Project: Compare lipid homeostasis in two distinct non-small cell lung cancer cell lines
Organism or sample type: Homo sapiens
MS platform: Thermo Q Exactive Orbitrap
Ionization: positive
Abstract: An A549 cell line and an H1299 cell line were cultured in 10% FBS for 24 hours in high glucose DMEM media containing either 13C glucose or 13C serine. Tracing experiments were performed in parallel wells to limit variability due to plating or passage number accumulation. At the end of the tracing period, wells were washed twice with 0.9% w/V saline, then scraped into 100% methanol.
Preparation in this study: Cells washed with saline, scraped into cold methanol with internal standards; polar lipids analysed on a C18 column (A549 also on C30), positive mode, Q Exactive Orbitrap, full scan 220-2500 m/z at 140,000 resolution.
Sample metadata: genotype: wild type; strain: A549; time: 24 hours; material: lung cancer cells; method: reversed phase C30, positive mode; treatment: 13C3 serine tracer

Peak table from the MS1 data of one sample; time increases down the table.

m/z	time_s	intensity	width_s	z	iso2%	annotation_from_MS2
665.594	772	1.3e6	15	1	16
724.604	772	1.2e6	12	1	-
775.711	772	8.1e5	17	1	-
895.647	772	5.7e5	15	1	18
732.661	773	5.5e6	17	1	14
812.706	773	8.4e5	18	1	-
681.650	778	6.1e7	15	1	11	C42H85N2O4+
791.734	778	1.4e6	11	1	15
726.708	778	1.3e6	14	1	14
702.646	778	5.2e5	5	-	-
740.577	810	5.0e5	55	-	-
665.595	813	3.1e6	73	1	-
760.693	814	6.3e6	113	1	14
723.600	814	6.2e6	67	1	13
625.588	814	7.6e5	97	-	-	C38H77N2O4+
896.651	814	6.1e5	145	-	-
701.619	814	1.6e8	74	1	14
746.677	814	1.2e8	83	1	14
732.661	814	9.6e6	83	1	-
739.573	815	8.3e5	59	-	-
875.679	816	6.0e5	64	-	-
734.668	817	1.3e6	71	-	-
384.326	818	1.0e6	68	-	-
726.709	823	2.4e6	67	-	-
789.719	823	7.8e5	87	-	-
750.689	823	5.6e5	68	-	-
681.650	827	1.2e8	75	1	12	C42H85N2O4+
727.712	827	1.2e6	64	-	-
645.629	827	8.0e5	10	-	-
754.738	831	6.3e5	66	-	-
684.659	832	2.5e6	71	-	-
486.430	839	5.1e5	11	1	-
477.418	849	2.0e6	9	1	32
432.360	849	1.6e6	8	1	35
396.383	849	5.2e5	8	1	-	C25H50NO2+
729.650	852	3.6e6	10	1	-
745.659	853	3.6e6	85	-	-
811.703	853	2.6e6	65	1	18
759.672	853	1.2e6	27	-	-
895.648	853	9.9e5	150	-	-
725.688	853	8.0e5	10	-	-
791.734	854	1.9e6	61	1	17
578.397	855	9.0e5	9	1	-
710.684	857	6.6e5	9	1	-
338.341	858	1.6e6	101	1	-	C22H44NO+
562.402	859	1.9e6	7	1	9
517.344	859	6.3e5	7	1	-
700.607	871	1.1e6	108	-	-
744.662	873	2.3e6	97	-	-
699.604	874	2.1e6	146	-	-
730.653	876	3.7e6	34	-	-
774.708	877	6.9e6	43	1	16
679.635	877	7.5e5	140	-	-
709.681	877	2.9e6	38	-	-	C44H89N2O4+
731.656	878	1.1e6	27	-	-
729.650	879	8.3e6	36	-	-
420.319	881	6.5e5	109	-	-
710.685	884	1.5e6	36	-	-
419.315	888	2.1e6	106	-	-	C26H43O4+
464.373	900	3.8e6	106	1	-
548.504	904	5.7e5	7	1	13
443.388	905	9.0e5	7	1	-	C30H51O2+
381.315	907	2.4e6	7	1	6	C27H41O+
437.341	924	8.9e5	10	1	-	C30H45O2+
784.525	925	6.0e5	10	1	42
740.502	933	5.0e5	6	1	-
472.436	936	1.3e6	7	1	7
784.525	940	5.2e5	9	1	36
366.373	941	1.5e6	41	-	-	C24H48NO+
506.348	945	5.1e5	163	-	-
613.272	950	6.9e5	7	1	-
492.404	952	5.6e5	23	-	-
812.557	958	2.5e6	11	1	40
675.544	958	4.9e5	6	-	-
678.507	963	9.8e5	10	1	-	C36H72NO8P [M+H]+
838.573	963	5.6e5	19	1	-
679.575	969	1.3e6	15	1	-
702.649	970	6.4e7	16	1	13
657.593	970	5.5e7	16	1	12
637.624	970	2.1e7	17	1	10	C40H81N2O3+
688.635	970	4.9e6	18	1	13
639.581	970	3.7e6	16	1	12
767.676	970	7.4e5	10	1	18
851.622	970	7.4e5	12	-	-
682.679	971	1.1e6	12	1	-
531.408	974	2.2e6	7	1	-
576.465	974	1.5e6	6	1	-
776.580	976	6.8e5	14	-	-
592.460	979	1.3e6	5	1	-
704.522	982	5.8e5	25	-	-
683.609	986	1.6e7	25	-	-
728.666	989	2.0e7	24	1	-
714.651	989	1.5e6	36	1	-
836.637	989	6.7e5	10	1	41
877.636	990	1.1e6	7	1	-
855.653	991	2.0e6	7	1	15
684.612	992	7.9e6	28	-	-
663.640	992	6.5e6	19	1	-
665.596	992	2.2e6	60	1	-
725.609	992	6.2e5	9	-	-
407.283	993	7.4e5	209	-	-
724.506	995	5.9e5	7	1	-
586.438	1001	2.4e6	6	1	8
631.496	1001	3.0e6	6	1	11
671.608	1002	2.1e6	19	1	14
448.290	1004	1.7e6	207	-	-
651.640	1005	1.1e6	15	1	13
540.332	1008	1.0e6	180	1	-
368.388	1008	6.4e5	33	-	-
693.600	1011	2.5e6	6	1	10
715.581	1011	2.0e6	6	1	7
703.567	1011	5.0e5	9	1	-
652.449	1012	1.8e6	6	1	12
675.590	1012	1.1e6	6	1	12
607.391	1012	7.1e5	6	1	-
371.054	1014	5.9e5	66	-	-
406.280	1015	3.1e6	206	-	-	C20H40NO7+
1222.849	1015	1.3e6	5	1	32
1194.818	1015	1.2e6	5	1	33
802.491	1015	6.4e5	10	1	67
1268.855	1015	6.0e5	5	1	34
1240.824	1015	4.9e5	5	1	-
999.869	1022	1.5e6	8	1	33
1044.926	1022	8.0e5	6	1	21
641.303	1027	1.6e6	6	1	-
796.713	1031	1.2e6	14	1	-
760.723	1031	7.9e5	17	-	-
716.666	1032	2.8e7	17	1	11
744.697	1032	2.0e7	22	1	9
707.606	1032	1.7e7	12	1	12
502.292	1032	1.2e6	9	1	-
772.691	1032	6.6e5	8	1	-
730.682	1032	4.1e8	18	1	14
723.579	1032	2.2e6	13	1	19
386.342	1032	1.4e6	13	1	-
1370.241	1032	1.1e6	8	1	60
401.352	1032	5.7e5	12	-	-
685.624	1033	5.0e8	14	1	13
667.612	1033	2.8e7	14	1	13
879.652	1033	3.7e6	18	1	-
795.708	1033	2.2e6	19	-	-
773.724	1033	1.2e6	19	-	-
827.574	1033	9.4e5	10	-	-
742.681	1034	4.6e6	14	1	-
647.642	1034	2.8e6	11	-	-	C42H83N2O2+
799.738	1034	6.2e5	16	-	-
1393.227	1034	5.7e5	13	-	-
703.575	1035	8.2e6	9	1	46
738.745	1035	1.5e6	9	1	-
734.693	1035	1.4e6	17	-	-
859.683	1035	1.2e6	11	1	-
724.729	1035	1.2e6	13	-	-
725.557	1035	7.9e5	9	1	58
665.655	1036	2.1e8	12	1	11	C42H85N2O3+
710.713	1036	1.0e7	13	1	15
384.326	1036	2.1e6	24	1	-
826.572	1036	1.8e6	10	-	-
881.658	1036	8.2e5	12	-	-
828.569	1036	7.0e5	11	-	-
1351.274	1036	5.1e5	7	-	-
775.741	1037	9.6e5	11	1	-
739.571	1037	7.1e5	38	-	-
648.646	1038	1.2e6	9	1	-
728.519	1038	6.3e5	10	-	-
725.731	1038	6.8e5	11	-	-
706.537	1039	7.7e6	9	1	11
802.490	1040	5.6e5	13	-	-
609.592	1043	8.9e5	15	1	-
367.335	1044	2.1e6	6	1	-
754.535	1045	7.0e5	20	-	-
711.640	1045	6.2e5	18	1	-
756.697	1047	9.1e5	16	1	-
782.569	1050	1.2e6	9	1	-
852.587	1053	8.0e5	25	-	-
522.597	1053	6.5e5	8	1	-
808.584	1053	5.6e5	8	-	-
732.553	1054	9.1e6	21	1	-
999.870	1054	1.2e6	8	1	31
1044.926	1054	6.6e5	9	1	30
407.283	1056	7.0e5	33	-	-
740.523	1056	6.5e5	6	1	-
766.538	1060	9.0e5	12	-	-
826.572	1061	1.8e6	13	1	37
749.686	1061	1.4e6	35	1	-
775.709	1061	1.0e6	35	1	-
465.376	1061	4.9e5	31	-	-
448.290	1062	1.5e6	35	-	-
895.647	1062	9.3e5	28	1	-
371.054	1062	6.7e5	31	-	-
513.537	1063	1.1e6	6	1	-
531.547	1063	9.4e5	7	1	-
699.640	1064	4.8e6	12	1	-
705.590	1064	4.6e6	10	1	-	C39H82N2O6P+
758.569	1064	4.5e6	22	1	14
679.671	1064	2.0e6	10	1	-
464.373	1064	1.7e6	31	-	-
763.674	1064	7.1e5	31	-	-
627.534	1064	6.7e5	9	1	-
794.546	1064	6.6e5	17	1	40
767.541	1064	5.2e5	12	1	-
540.332	1065	1.5e6	13	-	-
690.506	1065	6.4e5	6	-	-
577.518	1065	5.3e5	8	1	-
760.692	1066	3.2e6	31	1	-
502.292	1066	2.1e6	6	1	-
716.523	1066	1.6e6	7	1	40
784.585	1066	1.4e6	10	1	20
733.663	1066	1.2e6	30	-	-
840.587	1066	8.7e5	7	1	39
574.315	1066	8.4e5	11	1	-
369.351	1067	6.1e6	5	1	4
703.574	1067	7.5e5	6	1	-
506.347	1067	7.0e5	14	1	-
625.587	1067	5.3e5	29	-	-
759.674	1067	5.2e5	23	-	-
981.859	1068	2.6e6	16	1	-
742.537	1068	1.0e6	7	1	-
541.335	1068	5.5e5	18	-	-
762.671	1068	1.3e6	26	-	-
818.627	1068	5.6e5	11	-	-
720.553	1069	1.6e6	8	1	13	PC 31:0, C39H78NO8P [M+H]+
466.259	1069	5.1e5	11	1	-
732.661	1070	2.3e6	30	-	-
1026.917	1071	1.0e6	20	-	-
858.485	1072	2.1e6	9	-	-
387.135	1072	5.0e5	8	-	-
1325.901	1073	2.8e6	5	1	53
777.569	1073	1.1e6	8	1	-
792.606	1073	8.6e5	8	-	-
742.494	1073	8.0e5	5	1	-
233.036	1073	7.1e5	8	-	-
760.525	1073	4.9e5	8	-	-
708.511	1074	4.4e8	7	1	13
663.454	1074	3.4e8	6	1	11
694.496	1074	3.1e7	7	1	10
327.078	1074	2.8e7	6	1	2
722.527	1074	2.1e7	8	1	11
1370.959	1074	1.7e7	6	1	45
706.496	1074	1.2e7	6	-	-
736.542	1074	1.1e7	8	1	14
1342.927	1074	1.1e7	6	1	51
707.496	1074	8.7e6	6	-	-
723.601	1074	5.4e6	10	-	-
685.436	1074	5.1e6	8	1	13
383.140	1074	4.0e6	6	1	-
773.537	1074	3.7e6	11	1	26
251.047	1074	2.4e6	6	1	-
701.410	1074	1.6e6	7	1	-
1356.944	1074	1.5e6	6	1	61
751.553	1074	1.5e6	7	1	-
1347.882	1074	1.3e6	5	1	-
495.266	1074	6.8e5	6	-	-
551.329	1074	5.6e5	6	-	-
1384.974	1074	4.9e5	6	1	-
680.480	1074	3.5e7	7	1	11
720.511	1074	9.2e6	7	1	-
607.391	1074	3.1e6	8	1	13
750.521	1074	1.9e6	7	1	20
439.203	1074	1.4e6	7	1	-
734.528	1074	1.1e6	7	1	-
725.608	1074	7.9e5	11	-	-
759.524	1076	7.0e5	9	-	-
857.482	1077	3.5e6	9	-	-
746.570	1077	2.2e6	11	1	13
830.523	1078	3.1e6	9	1	71
762.671	1080	9.4e5	14	-	-
704.658	1080	8.1e5	14	-	-
856.539	1080	7.2e5	10	1	62
480.308	1082	7.3e5	9	1	-
895.647	1083	7.4e5	12	1	-
775.710	1084	8.5e5	14	-	-
396.420	1085	6.7e5	22	-	-
795.709	1085	5.0e5	11	-	-
879.652	1086	9.2e5	13	-	-
758.713	1088	3.2e7	9	1	14
772.728	1088	1.8e6	9	1	-
695.643	1088	1.7e6	10	1	-
786.744	1088	5.2e5	8	1	-
355.335	1088	5.0e5	5	-	-
713.655	1089	3.5e7	9	1	12
502.292	1089	8.1e5	8	1	-
735.637	1089	7.2e5	8	1	-
738.745	1090	7.1e5	14	-	-
693.686	1091	1.2e7	10	1	11	C44H89N2O3+
1014.917	1091	6.1e6	8	1	24
684.203	1091	1.9e6	4	1	47
1177.904	1091	9.5e5	9	1	25
983.875	1091	2.9e8	8	1	26
1028.932	1091	1.1e8	9	1	26
1005.856	1091	1.4e7	8	1	25
1042.948	1091	5.6e6	8	1	28
1021.830	1091	2.7e6	8	1	27
965.865	1091	1.5e6	7	1	-
1056.964	1091	1.4e6	8	1	-
385.329	1091	5.5e5	15	-	-
1041.930	1092	1.0e6	8	-	-
1093.959	1092	6.6e5	8	1	-
963.906	1093	6.1e7	9	1	23
854.603	1093	8.8e6	11	1	41
1027.914	1093	2.5e6	10	-	-
669.334	1094	2.3e6	5	1	-
982.862	1094	1.0e6	11	-	-
876.585	1094	6.2e5	10	1	46
1008.964	1095	4.2e6	9	1	23
520.509	1095	7.9e5	6	1	-
1026.918	1095	7.3e5	13	-	-
522.515	1095	5.9e5	6	-	-
880.619	1096	2.1e6	12	1	43
538.519	1096	5.3e5	7	1	-
812.557	1098	7.6e5	8	1	60
838.572	1100	1.1e6	8	1	48
734.569	1102	9.8e6	10	1	15
756.551	1102	6.3e5	9	1	-
760.584	1103	5.4e7	9	1	13	PC 34:1, C42H82NO8P [M+H]+
782.566	1103	3.0e6	9	1	15
798.539	1103	7.7e5	10	-	-
550.628	1105	3.4e6	7	1	7
658.624	1105	1.6e6	12	1	14
613.566	1106	7.0e5	10	1	-
786.600	1107	8.1e6	11	1	16	PC 36:2, C44H84NO8P [M+H]+
818.545	1108	7.8e5	7	1	61
997.890	1108	7.7e5	8	1	-
810.601	1108	6.5e5	11	1	-
880.657	1108	4.9e5	51	-	-
502.292	1109	1.1e6	6	1	-
758.487	1109	6.2e5	6	1	-
608.524	1109	5.9e5	20	1	-
1222.344	1109	5.0e5	4	1	36
744.553	1110	4.1e6	8	1	26
718.538	1110	3.1e6	9	1	35	C39H77NO8P+
896.651	1110	6.2e5	51	-	-
766.535	1111	7.4e5	5	1	-
768.553	1114	3.3e6	7	1	71
726.711	1114	9.6e5	98	-	-
537.535	1120	1.6e6	7	1	-
582.593	1120	8.0e5	7	1	-
670.634	1120	5.3e6	9	1	13
625.575	1120	2.5e6	8	1	9
879.652	1120	8.7e5	56	-	-
727.714	1120	5.3e5	98	1	-
647.558	1121	5.1e5	7	1	-
560.471	1123	7.4e5	12	1	-
1011.906	1125	5.1e6	9	1	25
1056.964	1125	3.1e6	9	1	30
991.937	1126	1.3e6	7	1	24
1382.203	1128	6.8e5	9	1	-
758.221	1129	3.6e6	5	1	55
774.600	1133	1.3e6	11	1	16
385.346	1134	1.3e6	6	1	-
981.859	1134	1.0e6	12	1	-
732.554	1134	6.8e5	7	1	-
445.404	1134	6.3e5	4	1	-
729.669	1135	1.5e6	43	-	-
858.554	1135	5.2e5	8	1	106
725.688	1135	5.2e5	14	-	-
786.744	1139	2.0e6	8	1	13
741.686	1139	1.7e6	7	-	-
721.718	1141	8.4e5	7	1	-
1384.219	1141	7.0e5	9	1	67
720.589	1143	5.9e5	13	1	-
840.587	1147	1.1e6	6	1	81
882.635	1148	1.8e6	10	1	41
587.551	1148	7.4e5	51	1	-
697.365	1151	1.8e6	7	1	-
718.294	1151	5.3e5	6	1	-
686.655	1154	3.1e7	9	1	13
658.625	1154	7.3e6	9	1	12
672.640	1154	2.0e6	9	1	13
700.671	1154	2.0e6	9	-	-
666.687	1154	1.7e6	9	1	10
480.308	1154	8.1e5	12	1	-
641.598	1155	1.7e7	9	1	13	C42H77N2O2+
621.629	1155	8.4e6	9	1	10	C40H81N2O2+
698.654	1155	1.1e6	17	1	-
736.504	1155	5.0e5	12	1	-
367.335	1156	1.2e6	5	1	-
403.312	1156	9.2e5	5	1	33
814.632	1157	7.4e5	14	1	-
846.577	1157	6.6e5	5	1	32
762.600	1157	3.1e6	9	1	13	PC 34:0, C42H84NO8P [M+H]+
502.292	1157	6.2e5	5	1	-
746.570	1158	6.1e6	8	1	38
768.551	1158	7.5e5	8	1	55
788.616	1161	7.6e6	11	1	13	PC 36:1, C44H86NO8P [M+H]+
832.241	1161	1.7e6	5	1	68
810.598	1161	5.1e5	12	1	-
800.760	1162	9.6e5	7	1	23
755.702	1162	9.1e5	7	1	-
647.645	1163	2.1e6	11	1	-	C42H83N2O2+
712.671	1164	6.9e6	10	1	-
684.640	1164	1.6e6	10	-	-
697.644	1164	8.5e5	141	-	-
565.566	1174	3.5e6	7	1	9
610.624	1174	2.1e6	7	1	10
734.607	1174	7.4e5	10	1	49
706.573	1174	5.7e5	11	1	-
655.613	1176	7.4e5	8	-	-
656.617	1176	5.5e5	7	-	-
939.849	1181	8.5e6	7	1	21
985.913	1181	2.7e6	5	1	13
